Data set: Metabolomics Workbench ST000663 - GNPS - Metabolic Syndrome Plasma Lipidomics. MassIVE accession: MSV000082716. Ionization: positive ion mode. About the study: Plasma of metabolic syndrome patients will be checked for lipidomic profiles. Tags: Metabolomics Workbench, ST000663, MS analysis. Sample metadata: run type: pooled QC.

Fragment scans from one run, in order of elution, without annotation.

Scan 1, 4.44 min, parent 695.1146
#mz	RelativeIntensity
135.0639	5
281.0499	4
333.8911	4
355.0575	6
415.0544	5
538.9992	11
552.1852	5
579.5345	74
663.0556	8
695.1164	100

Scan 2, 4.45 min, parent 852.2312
#mz	RelativeIntensity
223.0637	10
281.0497	14
297.0812	8
341.0276	8
355.0693	40
371.0971	57
429.0841	26
445.1109	22
521.1257	11
852.2367	100

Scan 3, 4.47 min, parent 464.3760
#mz	RelativeIntensity
74.0979	16
207.0322	10
266.9995	31
267.0396	12
281.0495	28
341.0533	43
355.0684	100
357.0799	59
446.3534	12
464.3758	47

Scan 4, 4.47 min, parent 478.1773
#mz	RelativeIntensity
207.0323	20
221.0838	22
223.0631	28
266.9994	24
281.0520	75
297.0812	36
299.0640	14
355.0704	79
371.1007	100
478.1778	25

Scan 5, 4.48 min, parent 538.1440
#mz	RelativeIntensity
207.0321	31
209.0099	4
223.0636	100
225.0417	18
281.0512	81
297.0833	10
299.0623	29
503.1064	8
521.1183	34
538.1416	24

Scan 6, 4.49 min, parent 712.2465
#mz	RelativeIntensity
135.0619	23
455.1531	35
529.1714	27
539.0171	52
601.0349	64
617.0635	34
677.0934	21
677.2101	100
695.1118	20
712.2463	38

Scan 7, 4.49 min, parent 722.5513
#mz	RelativeIntensity
135.0605	9
460.9536	66
522.9646	16
537.0219	9
549.0229	100
599.0370	11
611.0336	35
627.0746	42
687.1025	16
722.5529	42

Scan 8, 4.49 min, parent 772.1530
#mz	RelativeIntensity
135.0618	20
197.0777	38
587.0360	11
598.9858	14
599.0308	42
661.0514	80
677.0749	36
737.0700	12
755.1209	17
772.1505	100

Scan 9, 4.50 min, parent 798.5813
#mz	RelativeIntensity
149.0222	9
167.0347	4
184.0729	23
279.1571	4
391.2837	46
429.0830	2
780.5496	100

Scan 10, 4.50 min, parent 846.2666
#mz	RelativeIntensity
355.0719	43
371.1024	14
429.0892	28
672.9805	7
673.0259	10
735.0347	7
828.5875	8
829.1939	17
829.2233	9
846.2623	100

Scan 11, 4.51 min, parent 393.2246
#mz	RelativeIntensity
114.1354	5
121.0338	6
149.0231	100
150.0268	86
151.0297	54
168.0388	13
169.0376	8
280.1608	23
281.1627	8
393.2203	7

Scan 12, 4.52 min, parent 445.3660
#mz	RelativeIntensity
189.0885	12
203.1106	15
221.1181	14
266.9944	15
355.0702	20
427.3620	24
428.1266	9
428.3121	11
429.0912	17
445.3612	100

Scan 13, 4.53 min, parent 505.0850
#mz	RelativeIntensity
165.0941	2
281.0503	8
283.0412	3
283.0662	11
322.8602	6
400.9831	100
415.0377	3
418.9991	14
489.0578	53
505.0925	45

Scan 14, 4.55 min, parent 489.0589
#mz	RelativeIntensity
73.0466	4
147.0636	5
298.8842	3
341.0318	3
384.9539	18
400.9846	74
418.9966	4
489.0575	100

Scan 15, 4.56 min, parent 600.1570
#mz	RelativeIntensity
223.0633	21
326.9636	13
400.9856	100
415.0350	28
418.9965	11
477.0531	25
489.0528	72
493.0892	19
505.0897	27
600.1572	39

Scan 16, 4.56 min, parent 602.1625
#mz	RelativeIntensity
400.9836	36
402.9855	90
417.0223	27
417.0431	25
479.0534	81
491.0528	100
495.0885	45
507.0924	59
567.0787	23
602.1623	67

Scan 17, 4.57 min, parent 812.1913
#mz	RelativeIntensity
355.0656	10
371.1047	15
460.9483	10
477.0489	9
534.9598	10
549.0165	13
611.0436	10
623.0527	11
699.1010	42
812.1963	100

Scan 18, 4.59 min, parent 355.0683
#mz	RelativeIntensity
73.0477	13
128.1040	3
267.0005	19
303.3166	6
321.3126	3
338.3420	100
355.0720	65

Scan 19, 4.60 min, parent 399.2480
#mz	RelativeIntensity
180.9768	5
199.0733	16
338.9642	45
399.2455	100

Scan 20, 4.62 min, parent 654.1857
#mz	RelativeIntensity
148.0533	9
173.0580	23
175.1167	11
191.0693	70
431.0905	11
476.0169	13
481.0439	10
581.2459	46
637.2921	59
654.1852	100

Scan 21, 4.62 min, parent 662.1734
#mz	RelativeIntensity
135.0620	8
400.9837	100
418.9953	8
477.0523	20
489.0567	70
539.0697	9
551.0692	23
555.0933	13
567.1068	9
662.1729	32

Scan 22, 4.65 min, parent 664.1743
#mz	RelativeIntensity
401.9793	41
402.9829	100
421.0034	15
464.9968	19
479.0440	23
491.0559	71
553.0642	26
557.0940	22
569.0978	22
664.1676	49

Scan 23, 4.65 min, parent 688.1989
#mz	RelativeIntensity
266.9966	13
281.0489	17
341.0163	29
355.0684	84
371.0992	32
415.0373	14
429.0892	66
445.1204	15
653.1252	32
688.1901	100

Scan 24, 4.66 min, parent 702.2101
#mz	RelativeIntensity
223.0630	18
266.9979	10
281.0486	10
297.0768	8
341.0197	15
355.0684	53
371.0967	45
429.0895	35
445.1182	25
702.2055	100

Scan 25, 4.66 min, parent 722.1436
#mz	RelativeIntensity
135.0625	8
460.9496	55
522.9687	9
537.0182	12
549.0201	100
611.0385	28
627.0651	23
687.1041	11
705.1298	5
722.1435	48

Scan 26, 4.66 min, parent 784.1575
#mz	RelativeIntensity
135.0619	9
460.9483	23
522.9663	18
599.0386	7
611.0385	100
673.0504	11
677.0822	3
689.0804	7
749.1079	2
784.1576	43

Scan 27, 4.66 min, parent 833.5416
#mz	RelativeIntensity
217.1578	7
219.1729	29
417.1536	15
524.2777	16
592.2615	17
659.9974	15
704.3826	7
722.0156	10
742.4404	7
833.5430	100

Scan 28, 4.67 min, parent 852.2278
#mz	RelativeIntensity
223.0641	12
281.0495	17
297.0819	9
341.0171	15
355.0676	80
371.0992	100
429.0864	36
445.1189	56
447.0978	20
852.2267	92

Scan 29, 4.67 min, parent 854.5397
#mz	RelativeIntensity
184.0723	17
355.0702	9
357.0680	8
371.1010	13
372.1013	7
373.1003	11
431.0865	6
445.1180	6
447.1152	10
854.5359	100

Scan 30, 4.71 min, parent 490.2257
#mz	RelativeIntensity
161.0957	91
295.1041	38
361.1925	47
377.0945	24
385.9420	17
400.9901	22
401.9894	100
417.2536	24
473.3174	55
490.2271	50
